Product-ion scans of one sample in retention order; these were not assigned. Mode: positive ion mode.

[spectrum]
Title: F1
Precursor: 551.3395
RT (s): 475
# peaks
mz:125.1339 int:53
mz:128.9564 int:51
mz:139.0386 int:56
mz:167.0329 int:65
mz:175.9880 int:53
mz:205.1989 int:54
mz:212.9019 int:72
mz:244.8501 int:63
mz:251.1562 int:69
mz:271.2072 int:71
mz:297.7254 int:66
mz:336.1041 int:53
mz:346.7836 int:53
mz:384.0133 int:56
mz:389.2652 int:59
mz:413.3116 int:53
mz:425.2191 int:57
mz:445.2267 int:69
mz:506.7222 int:71
mz:507.3855 int:56
mz:508.1479 int:56
mz:534.8660 int:56
mz:536.4921 int:59
mz:543.8979 int:54
mz:548.5214 int:66
mz:548.8431 int:59
mz:549.3762 int:100
mz:549.5206 int:60

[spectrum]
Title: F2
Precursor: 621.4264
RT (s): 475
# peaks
mz:137.0580 int:14
mz:174.0816 int:12
mz:184.8899 int:15
mz:185.8926 int:14
mz:197.8084 int:15
mz:225.0465 int:15
mz:239.0980 int:14
mz:242.9572 int:13
mz:246.0350 int:12
mz:275.3459 int:19
mz:281.1126 int:14
mz:311.2957 int:14
mz:312.2953 int:12
mz:342.6929 int:12
mz:352.8138 int:13
mz:370.2275 int:15
mz:370.7868 int:12
mz:449.3812 int:13
mz:453.2499 int:12
mz:497.4418 int:12
mz:518.1295 int:12
mz:524.8332 int:14
mz:591.5316 int:15
mz:617.3956 int:12
mz:618.3851 int:14
mz:619.4020 int:18
mz:619.4555 int:12
mz:621.4213 int:100

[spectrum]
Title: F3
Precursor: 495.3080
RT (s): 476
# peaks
mz:64.9287 int:46
mz:128.0561 int:51
mz:172.8652 int:63
mz:175.8902 int:57
mz:184.8988 int:55
mz:244.8065 int:45
mz:273.7006 int:44
mz:281.1759 int:47
mz:287.1241 int:45
mz:308.0260 int:45
mz:312.8054 int:60
mz:316.0841 int:48
mz:318.7968 int:49
mz:339.3116 int:44
mz:351.2043 int:45
mz:356.2463 int:48
mz:382.2602 int:45
mz:384.4073 int:45
mz:396.2702 int:49
mz:413.1294 int:51
mz:413.3276 int:57
mz:440.4018 int:47
mz:464.1147 int:43
mz:493.2920 int:54
mz:493.3510 int:100
mz:493.3763 int:59
mz:493.4547 int:48
mz:493.5077 int:46

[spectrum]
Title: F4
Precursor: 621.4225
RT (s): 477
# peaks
mz:147.0863 int:38
mz:149.1014 int:38
mz:150.1336 int:38
mz:193.8978 int:47
mz:219.1265 int:52
mz:229.1434 int:57
mz:239.1071 int:42
mz:248.7270 int:68
mz:250.1667 int:38
mz:261.2060 int:41
mz:289.1207 int:53
mz:320.8612 int:39
mz:332.8172 int:46
mz:340.3677 int:55
mz:373.1128 int:47
mz:376.3143 int:39
mz:393.2846 int:38
mz:464.1705 int:47
mz:505.2983 int:37
mz:511.2661 int:39
mz:521.7417 int:52
mz:571.3614 int:46
mz:618.4263 int:38
mz:618.5631 int:37
mz:618.9022 int:58
mz:619.3893 int:100
mz:619.4017 int:42
mz:619.4536 int:66

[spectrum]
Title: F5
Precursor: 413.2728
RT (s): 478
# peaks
mz:137.0881 int:23
mz:148.1138 int:23
mz:161.0957 int:29
mz:169.0683 int:20
mz:171.0109 int:41
mz:181.0186 int:27
mz:182.8925 int:31
mz:186.1177 int:23
mz:189.0160 int:100
mz:190.0180 int:26
mz:205.1958 int:31
mz:212.1444 int:26
mz:223.9638 int:23
mz:237.0954 int:19
mz:238.1692 int:22
mz:244.1372 int:24
mz:249.0596 int:22
mz:255.2348 int:21
mz:259.2473 int:20
mz:261.1479 int:30
mz:296.1988 int:20
mz:300.0959 int:22
mz:301.1412 int:92
mz:302.1432 int:42
mz:317.1852 int:24
mz:369.1479 int:20
mz:396.1945 int:22
mz:411.3631 int:24

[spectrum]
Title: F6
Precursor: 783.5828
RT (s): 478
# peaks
mz:99.0791 int:4
mz:122.0978 int:3
mz:171.0226 int:3
mz:175.1360 int:4
mz:189.0157 int:11
mz:203.0603 int:3
mz:236.1677 int:3
mz:281.1685 int:6
mz:301.1378 int:13
mz:335.1302 int:3
mz:361.1840 int:3
mz:393.2232 int:3
mz:393.2959 int:100
mz:394.2975 int:29
mz:395.3026 int:6
mz:409.2667 int:4
mz:413.2669 int:68
mz:414.2706 int:14
mz:445.2849 int:3
mz:533.3567 int:3
mz:552.3309 int:3
mz:640.9068 int:4
mz:720.9986 int:3
mz:743.4829 int:3
mz:780.5130 int:6
mz:781.5328 int:6
mz:781.7665 int:5
mz:781.9891 int:4

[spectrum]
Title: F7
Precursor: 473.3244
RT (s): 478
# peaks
mz:108.0062 int:16
mz:137.1091 int:15
mz:139.1089 int:16
mz:162.1356 int:16
mz:173.0378 int:25
mz:188.1460 int:16
mz:189.1711 int:16
mz:196.0849 int:17
mz:200.8739 int:15
mz:209.2555 int:21
mz:222.1268 int:19
mz:224.8672 int:18
mz:233.7302 int:16
mz:249.0707 int:100
mz:250.0657 int:20
mz:259.2313 int:15
mz:275.1444 int:16
mz:298.1820 int:19
mz:302.1473 int:17
mz:305.1342 int:71
mz:336.3008 int:16
mz:361.1934 int:82
mz:362.2034 int:51
mz:363.1839 int:17
mz:415.2839 int:18
mz:417.2516 int:21
mz:418.2540 int:25
mz:471.3401 int:29

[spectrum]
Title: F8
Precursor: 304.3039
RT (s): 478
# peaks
mz:91.0538 int:16
mz:107.0733 int:12
mz:114.8459 int:5
mz:139.9858 int:17
mz:143.0519 int:16
mz:145.0872 int:18
mz:147.1103 int:19
mz:156.0781 int:11
mz:167.1664 int:15
mz:172.1018 int:10
mz:174.0998 int:20
mz:202.8646 int:17
mz:212.2379 int:100
mz:213.2416 int:7
mz:227.1201 int:14
mz:228.1681 int:19
mz:248.1496 int:12
mz:258.1845 int:11
mz:259.1320 int:15
mz:261.1258 int:12
mz:262.1201 int:4
mz:272.1418 int:4
mz:274.1318 int:16
mz:284.1772 int:14
mz:302.1162 int:14
mz:302.1577 int:11
mz:302.1854 int:9
mz:304.3000 int:42

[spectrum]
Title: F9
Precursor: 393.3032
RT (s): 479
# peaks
mz:56.9291 int:4
mz:58.9943 int:3
mz:82.0588 int:5
mz:85.9033 int:5
mz:102.9859 int:4
mz:106.0686 int:3
mz:107.9193 int:4
mz:109.0990 int:4
mz:121.0264 int:12
mz:123.0342 int:3
mz:125.0691 int:4
mz:132.0826 int:4
mz:140.9955 int:4
mz:142.1511 int:4
mz:149.0236 int:100
mz:150.0284 int:12
mz:151.0270 int:4
mz:156.0731 int:4
mz:168.0347 int:4
mz:170.9939 int:3
mz:182.1504 int:3
mz:189.1382 int:3
mz:198.1218 int:4
mz:245.1800 int:3
mz:267.0407 int:4
mz:327.9909 int:5
mz:341.1688 int:4
mz:391.2215 int:6

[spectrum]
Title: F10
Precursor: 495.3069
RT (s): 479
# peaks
mz:86.9487 int:70
mz:97.1060 int:89
mz:106.0542 int:93
mz:108.0786 int:68
mz:158.9631 int:89
mz:159.1313 int:84
mz:162.9072 int:73
mz:180.9811 int:100
mz:185.1198 int:66
mz:228.1771 int:66
mz:242.8390 int:68
mz:263.1490 int:75
mz:270.8596 int:84
mz:288.8463 int:73
mz:296.8122 int:62
mz:308.7911 int:75
mz:318.1748 int:73
mz:318.7927 int:70
mz:325.1137 int:95
mz:326.1660 int:79
mz:336.7984 int:62
mz:341.3195 int:70
mz:408.7917 int:68
mz:435.3246 int:80
mz:441.8095 int:66
mz:456.3180 int:64
mz:480.1229 int:77
mz:493.3259 int:68

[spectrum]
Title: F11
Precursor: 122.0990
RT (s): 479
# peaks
mz:77.9065 int:33
mz:92.0495 int:29
mz:93.0560 int:34
mz:103.0587 int:25
mz:106.0670 int:43
mz:107.0259 int:30
mz:107.0717 int:100
mz:108.0682 int:28

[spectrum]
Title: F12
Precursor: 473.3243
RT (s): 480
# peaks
mz:105.0727 int:58
mz:123.9321 int:48
mz:133.0955 int:53
mz:134.1031 int:73
mz:138.0381 int:47
mz:160.0792 int:75
mz:184.8930 int:48
mz:205.1872 int:47
mz:210.0825 int:60
mz:211.1397 int:51
mz:218.8582 int:62
mz:225.0910 int:58
mz:235.0496 int:55
mz:249.0660 int:64
mz:255.8520 int:48
mz:263.1586 int:53
mz:269.1687 int:51
mz:282.9538 int:51
mz:346.1534 int:56
mz:347.1798 int:56
mz:359.2084 int:57
mz:382.1158 int:52
mz:396.7651 int:56
mz:429.2830 int:64
mz:430.2815 int:52
mz:470.4255 int:49
mz:471.3714 int:100
mz:471.4031 int:55

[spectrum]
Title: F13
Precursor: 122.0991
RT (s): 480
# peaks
mz:69.0677 int:40
mz:106.0672 int:51
mz:107.0720 int:100
mz:108.0643 int:23
mz:122.0969 int:28

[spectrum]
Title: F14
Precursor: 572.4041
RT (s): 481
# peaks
mz:118.0742 int:36
mz:144.9364 int:39
mz:164.8537 int:34
mz:173.1507 int:32
mz:174.1252 int:37
mz:175.1166 int:34
mz:185.1147 int:40
mz:202.1285 int:61
mz:219.1737 int:34
mz:222.1568 int:37
mz:238.1787 int:31
mz:248.1306 int:100
mz:266.1401 int:33
mz:284.2682 int:31
mz:301.1833 int:33
mz:348.1404 int:34
mz:366.8958 int:34
mz:389.0768 int:35
mz:400.2405 int:61
mz:401.2462 int:34
mz:460.2842 int:60
mz:487.3287 int:36
mz:531.3494 int:34
mz:557.3145 int:31
mz:569.4936 int:34
mz:569.5791 int:40
mz:570.3325 int:32
mz:570.3703 int:38

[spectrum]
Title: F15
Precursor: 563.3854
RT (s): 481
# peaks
mz:72.8836 int:26
mz:90.8746 int:30
mz:102.0953 int:22
mz:108.0791 int:24
mz:154.9639 int:19
mz:167.1487 int:21
mz:170.1650 int:23
mz:173.1638 int:22
mz:173.9871 int:20
mz:192.1804 int:21
mz:199.1347 int:29
mz:202.1399 int:23
mz:217.1102 int:26
mz:219.9552 int:19
mz:225.1391 int:19
mz:291.8787 int:19
mz:355.1767 int:19
mz:357.1487 int:19
mz:369.3052 int:30
mz:375.2843 int:21
mz:413.2550 int:19
mz:420.1780 int:22
mz:489.4355 int:20
mz:521.3774 int:19
mz:560.3091 int:23
mz:560.3968 int:20
mz:561.4185 int:44
mz:563.3789 int:100

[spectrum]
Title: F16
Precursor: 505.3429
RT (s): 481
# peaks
mz:107.0858 int:25
mz:135.0037 int:23
mz:141.0122 int:22
mz:181.0510 int:24
mz:184.8900 int:37
mz:198.9690 int:27
mz:227.0155 int:29
mz:235.0517 int:20
mz:249.0129 int:24
mz:252.8798 int:29
mz:265.0654 int:22
mz:280.1557 int:20
mz:290.2014 int:25
mz:291.1108 int:59
mz:311.1779 int:25
mz:347.1761 int:22
mz:347.2137 int:30
mz:374.2402 int:22
mz:383.3039 int:28
mz:404.1818 int:22
mz:426.4678 int:29
mz:465.3193 int:22
mz:484.3237 int:22
mz:502.3412 int:20
mz:503.2805 int:25
mz:503.4034 int:22
mz:503.4400 int:35
mz:505.3355 int:100

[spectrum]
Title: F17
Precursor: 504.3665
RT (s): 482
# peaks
mz:106.8923 int:23
mz:109.1033 int:19
mz:111.0368 int:18
mz:184.8894 int:26
mz:191.1832 int:19
mz:197.9820 int:18
mz:210.1232 int:22
mz:221.0960 int:18
mz:235.0510 int:41
mz:256.1804 int:22
mz:265.0660 int:40
mz:291.1175 int:33
mz:292.1371 int:20
mz:303.0617 int:19
mz:321.1203 int:40
mz:332.1387 int:20
mz:347.1746 int:100
mz:348.1758 int:29
mz:349.1935 int:20
mz:377.1870 int:63
mz:403.2471 int:22
mz:404.2377 int:19
mz:415.9133 int:21
mz:433.2508 int:34
mz:434.2531 int:22
mz:455.3073 int:22
mz:463.3862 int:20
mz:483.3207 int:30

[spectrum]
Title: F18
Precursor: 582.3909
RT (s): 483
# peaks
mz:83.9757 int:5
mz:94.0649 int:6
mz:107.0734 int:5
mz:109.1137 int:7
mz:117.9487 int:5
mz:121.0928 int:5
mz:122.0974 int:100
mz:123.0944 int:11
mz:123.1183 int:6
mz:124.0865 int:64
mz:125.0906 int:5
mz:125.1071 int:5
mz:131.0896 int:5
mz:135.1193 int:6
mz:142.1584 int:5
mz:158.9651 int:4
mz:291.1208 int:5
mz:306.2333 int:5
mz:329.2541 int:5
mz:347.1680 int:8
mz:354.2620 int:4
mz:371.1548 int:4
mz:430.2862 int:5
mz:459.3080 int:5
mz:511.2749 int:5
mz:520.1337 int:6
mz:520.2563 int:4

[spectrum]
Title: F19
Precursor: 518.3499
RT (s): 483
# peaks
mz:83.9428 int:3
mz:100.9782 int:3
mz:121.1037 int:3
mz:128.0381 int:4
mz:141.0074 int:3
mz:147.1159 int:3
mz:148.1213 int:3
mz:159.0262 int:3
mz:188.1025 int:3
mz:235.0514 int:32
mz:236.0532 int:4
mz:291.1154 int:23
mz:292.1084 int:9
mz:315.1790 int:3
mz:347.1783 int:35
mz:348.1820 int:11
mz:349.1225 int:3
mz:377.1941 int:3
mz:383.8924 int:3
mz:387.2495 int:3
mz:403.2416 int:8
mz:404.2520 int:3
mz:433.7860 int:3
mz:480.8564 int:3
mz:481.2859 int:100
mz:499.2928 int:4
mz:515.3546 int:4
mz:516.3711 int:3

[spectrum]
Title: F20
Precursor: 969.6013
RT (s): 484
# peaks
mz:285.7261 int:2
mz:330.0164 int:2
mz:334.9045 int:2
mz:337.8393 int:2
mz:358.7486 int:2
mz:423.9721 int:2
mz:445.4825 int:2
mz:480.8474 int:3
mz:481.2848 int:64
mz:482.2874 int:21
mz:483.2925 int:5
mz:484.3192 int:3
mz:494.0515 int:2
mz:496.6827 int:2
mz:499.2880 int:2
mz:510.2853 int:2
mz:511.1084 int:3
mz:511.2942 int:100
mz:512.2347 int:4
mz:512.2956 int:45
mz:513.2986 int:10
mz:529.3060 int:2
mz:677.4235 int:2
mz:693.9282 int:2
mz:727.9873 int:2
mz:773.0214 int:2
mz:787.5929 int:2
mz:969.5955 int:2

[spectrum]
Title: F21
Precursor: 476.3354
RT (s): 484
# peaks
mz:95.0518 int:17
mz:147.1201 int:17
mz:173.1715 int:17
mz:201.1646 int:17
mz:225.7575 int:17
mz:233.9099 int:24
mz:235.0538 int:100
mz:236.0556 int:33
mz:236.1373 int:21
mz:239.1532 int:18
mz:250.1540 int:16
mz:255.7663 int:19
mz:291.1147 int:87
mz:292.1146 int:18
mz:299.7065 int:17
mz:317.1853 int:23
mz:324.3643 int:17
mz:340.7280 int:17
mz:347.1779 int:90
mz:348.0744 int:15
mz:348.1808 int:26
mz:391.0930 int:15
mz:403.2433 int:32
mz:422.4040 int:20
mz:431.3187 int:18
mz:451.2477 int:18
mz:473.3499 int:28
mz:474.3548 int:15

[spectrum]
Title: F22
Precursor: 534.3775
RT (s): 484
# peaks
mz:158.9607 int:6
mz:189.0269 int:8
mz:230.2775 int:5
mz:231.0483 int:5
mz:233.0067 int:5
mz:245.0966 int:6
mz:253.1249 int:6
mz:265.0655 int:63
mz:266.0665 int:16
mz:267.0655 int:5
mz:269.1134 int:5
mz:297.8179 int:5
mz:320.1484 int:7
mz:321.1241 int:58
mz:322.1307 int:11
mz:377.1891 int:100
mz:378.1917 int:14
mz:379.1893 int:5
mz:408.8080 int:5
mz:433.2527 int:36
mz:434.2513 int:14
mz:435.2490 int:5
mz:441.9609 int:5
mz:489.3117 int:17
mz:490.3233 int:6
mz:497.2595 int:5
mz:513.3344 int:7
mz:532.3347 int:5

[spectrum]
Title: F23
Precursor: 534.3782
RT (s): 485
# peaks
mz:84.9213 int:12
mz:90.9791 int:14
mz:91.0550 int:16
mz:101.1264 int:14
mz:113.1334 int:17
mz:158.8129 int:14
mz:176.1492 int:12
mz:189.0302 int:15
mz:265.0635 int:85
mz:266.0308 int:16
mz:266.0705 int:16
mz:286.0900 int:14
mz:314.2083 int:12
mz:320.0314 int:15
mz:321.1256 int:100
mz:321.6855 int:13
mz:322.1243 int:18
mz:336.8053 int:12
mz:377.1259 int:15
mz:377.1874 int:78
mz:378.1941 int:29
mz:433.2538 int:55
mz:482.3768 int:13
mz:492.3461 int:12
mz:506.3060 int:13
mz:531.3418 int:24
mz:531.4487 int:22
mz:532.4346 int:12

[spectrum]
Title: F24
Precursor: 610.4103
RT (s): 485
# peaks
mz:50.0493 int:9
mz:98.0203 int:9
mz:107.0713 int:10
mz:122.0979 int:100
mz:123.0925 int:25
mz:124.0901 int:26
mz:218.1849 int:9
mz:225.0377 int:8
mz:265.0626 int:20
mz:270.1204 int:8
mz:271.1091 int:8
mz:282.2752 int:14
mz:283.2683 int:8
mz:288.1539 int:8
mz:295.8878 int:9
mz:306.8747 int:9
mz:321.1328 int:13
mz:326.1559 int:8
mz:341.0188 int:8
mz:345.2068 int:8
mz:357.0853 int:9
mz:377.1835 int:17
mz:378.1931 int:8
mz:433.2433 int:12
mz:440.7114 int:8
mz:517.0024 int:10
mz:606.9026 int:8
mz:607.3911 int:8

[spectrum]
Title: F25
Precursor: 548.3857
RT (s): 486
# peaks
mz:62.9127 int:4
mz:165.1733 int:5
mz:184.8907 int:4
mz:193.7844 int:4
mz:242.7992 int:4
mz:265.0635 int:22
mz:266.0650 int:5
mz:298.3338 int:5
mz:321.1246 int:21
mz:325.1646 int:4
mz:367.3268 int:4
mz:376.6970 int:5
mz:377.1859 int:13
mz:377.3037 int:5
mz:378.1835 int:7
mz:383.2924 int:4
mz:394.1696 int:5
mz:431.5136 int:4
mz:433.2572 int:12
mz:434.2549 int:5
mz:502.2790 int:4
mz:510.3804 int:4
mz:511.2963 int:100
mz:512.3078 int:4
mz:529.3026 int:5
mz:545.3572 int:5
mz:545.4027 int:5
mz:546.4647 int:4

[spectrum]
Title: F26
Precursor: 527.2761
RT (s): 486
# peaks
mz:123.1140 int:41
mz:134.9968 int:40
mz:160.1274 int:44
mz:173.0722 int:40
mz:185.9904 int:57
mz:196.0546 int:38
mz:207.1165 int:35
mz:213.1548 int:43
mz:223.1102 int:45
mz:249.1763 int:35
mz:276.1759 int:39
mz:283.2759 int:57
mz:296.0761 int:49
mz:315.2923 int:47
mz:321.1289 int:46
mz:341.0372 int:60
mz:357.1451 int:43
mz:373.0670 int:38
mz:380.2708 int:34
mz:394.3198 int:45
mz:412.2403 int:36
mz:484.3590 int:40
mz:499.3350 int:45
mz:524.5099 int:36
mz:525.2896 int:70
mz:525.3303 int:36
mz:525.4128 int:100
mz:525.5450 int:56

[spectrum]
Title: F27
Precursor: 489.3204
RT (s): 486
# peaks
mz:105.9622 int:20
mz:121.0974 int:23
mz:124.0741 int:21
mz:129.9867 int:19
mz:134.0940 int:20
mz:172.8705 int:25
mz:182.1022 int:21
mz:200.1470 int:21
mz:215.1731 int:20
mz:236.9853 int:21
mz:261.1417 int:20
mz:264.9280 int:22
mz:265.0635 int:100
mz:266.0716 int:22
mz:267.0443 int:21
mz:295.7951 int:26
mz:321.1290 int:83
mz:327.2960 int:20
mz:366.3354 int:25
mz:377.1828 int:67
mz:402.1555 int:22
mz:446.1552 int:23
mz:451.2803 int:23
mz:455.2605 int:25
mz:469.4554 int:21
mz:486.3912 int:40
mz:487.3665 int:21
mz:487.4018 int:30

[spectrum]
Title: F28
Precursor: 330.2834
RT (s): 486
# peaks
mz:55.9915 int:11
mz:107.0817 int:9
mz:114.8460 int:9
mz:135.0638 int:8
mz:151.0324 int:10
mz:167.9911 int:9
mz:171.0983 int:9
mz:184.1194 int:8
mz:189.0810 int:10
mz:189.1248 int:9
mz:202.1256 int:8
mz:203.9491 int:10
mz:212.1041 int:8
mz:216.1405 int:10
mz:217.8820 int:8
mz:225.1331 int:9
mz:230.1729 int:9
mz:233.1041 int:8
mz:240.2674 int:24
mz:241.2818 int:11
mz:244.1779 int:9
mz:259.1835 int:10
mz:284.1909 int:8
mz:300.2254 int:25
mz:312.9076 int:10
mz:314.2475 int:100
mz:315.2542 int:37
mz:316.2561 int:10

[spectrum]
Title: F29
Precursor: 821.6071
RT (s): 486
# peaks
mz:129.9913 int:19
mz:205.0934 int:24
mz:243.9478 int:19
mz:260.1296 int:23
mz:262.1719 int:17
mz:284.1573 int:19
mz:295.1177 int:17
mz:330.2914 int:22
mz:331.2868 int:18
mz:359.9033 int:19
mz:369.2209 int:20
mz:433.2514 int:20
mz:473.2979 int:26
mz:473.4310 int:17
mz:485.3271 int:21
mz:497.8458 int:20
mz:523.7531 int:17
mz:545.7049 int:20
mz:628.9568 int:17
mz:641.4366 int:27
mz:731.4042 int:22
mz:735.4683 int:18
mz:756.4993 int:23
mz:763.3959 int:17
mz:818.0550 int:18
mz:818.4877 int:22
mz:819.5580 int:17
mz:821.5964 int:100

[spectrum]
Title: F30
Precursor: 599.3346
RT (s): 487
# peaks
mz:109.0829 int:97
mz:117.0900 int:81
mz:158.9683 int:69
mz:199.0953 int:52
mz:249.7828 int:81
mz:265.1840 int:86
mz:272.8551 int:56
mz:322.1245 int:55
mz:334.8100 int:53
mz:340.3516 int:61
mz:342.1662 int:64
mz:365.2468 int:58
mz:371.8798 int:52
mz:377.9725 int:86
mz:397.2534 int:80
mz:437.2583 int:86
mz:485.3271 int:72
mz:490.3912 int:58
mz:491.3172 int:69
mz:495.5127 int:56
mz:502.3633 int:56
mz:513.6676 int:53
mz:514.4663 int:100
mz:555.4558 int:58
mz:593.8864 int:58
mz:597.3879 int:84
mz:597.4518 int:72
mz:597.5956 int:55

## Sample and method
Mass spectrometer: maXis
Dose: 10 µM
Extract: methanol
Run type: standard
Data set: NIH Pharmacologically Active Library
